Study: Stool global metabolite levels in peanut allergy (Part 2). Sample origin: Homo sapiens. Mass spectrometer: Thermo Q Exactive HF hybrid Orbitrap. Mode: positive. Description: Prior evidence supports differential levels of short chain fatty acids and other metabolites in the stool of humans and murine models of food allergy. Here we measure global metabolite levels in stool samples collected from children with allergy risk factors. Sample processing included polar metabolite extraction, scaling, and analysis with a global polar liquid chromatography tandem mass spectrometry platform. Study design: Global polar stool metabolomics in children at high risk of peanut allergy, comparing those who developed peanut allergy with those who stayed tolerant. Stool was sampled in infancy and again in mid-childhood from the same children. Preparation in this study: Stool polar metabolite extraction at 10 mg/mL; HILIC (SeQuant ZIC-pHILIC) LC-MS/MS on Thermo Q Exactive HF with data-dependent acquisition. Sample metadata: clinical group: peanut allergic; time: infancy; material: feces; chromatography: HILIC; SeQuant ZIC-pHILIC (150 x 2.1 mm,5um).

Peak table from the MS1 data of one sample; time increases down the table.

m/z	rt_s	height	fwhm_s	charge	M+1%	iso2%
302.209	454	3.7e5	19	-	-	-
103.124	454	2.8e5	41	-	-	-
123.041	454	1.6e5	17	-	-	-
74.097	454	1.5e5	39	-	-	-
515.783	454	1.4e5	7	-	-	-
148.525	454	1.3e5	17	-	-	-
124.040	454	1.2e5	9	-	-	-
139.098	454	1.2e5	20	-	-	-
240.206	454	1.1e5	17	-	-	-
144.071	454	1.0e5	12	-	-	-
140.071	455	5.6e5	16	-	-	-
139.018	455	4.2e5	24	-	-	-
239.053	455	4.0e5	19	-	-	-
152.071	455	3.1e5	28	-	-	-
252.133	455	2.5e5	17	-	-	-
146.981	455	2.1e5	18	-	-	-
268.128	455	2.0e5	31	-	-	-
240.208	455	1.7e5	13	-	-	-
259.103	455	1.6e5	17	-	-	-
437.204	455	1.6e5	12	-	-	-
269.123	455	1.6e5	11	-	-	-
126.055	455	1.1e5	6	-	-	-
198.196	455	1.1e5	12	-	-	-
405.205	455	1.0e5	29	-	-	-
377.182	457	6.1e5	13	1	24	-
300.343	457	5.5e5	11	-	-	-
114.092	457	4.7e5	21	-	-	-
501.758	457	4.5e5	19	2	59	-
294.156	457	4.4e5	11	-	-	-
174.153	457	4.0e5	14	-	-	-
131.742	457	3.3e5	16	-	-	-
196.061	457	3.3e5	14	-	-	-
138.116	457	2.8e5	13	-	-	-
306.128	457	2.1e5	25	-	-	-
247.147	457	2.0e5	22	-	-	-
121.029	457	1.8e5	6	-	-	-
298.134	457	1.6e5	12	-	-	-
132.120	457	1.5e5	9	-	-	-
377.191	457	1.4e5	16	-	-	-
258.096	457	1.3e5	8	-	-	-
